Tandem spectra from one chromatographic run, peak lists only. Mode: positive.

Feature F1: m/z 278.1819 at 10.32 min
233.136:100 207.119:55 139.186:51 208.110:50 176.064:39 195.141:31 179.095:12

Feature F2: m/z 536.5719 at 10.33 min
536.568:100 284.301:30 256.254:18 494.992:9

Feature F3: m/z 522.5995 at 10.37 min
522.594:100 515.424:7 520.554:1

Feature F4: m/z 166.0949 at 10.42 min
124.089:100 125.080:75 125.072:63 84.042:11

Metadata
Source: Rosmarinus officinalis
MS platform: Maxis II qTOF
Method: Maxis II qTOF
Material: stem
Setting: plant zone 1
Dataset: Rosmarinus officinalis - Rosemary plant - 3D molecular cartography
Repository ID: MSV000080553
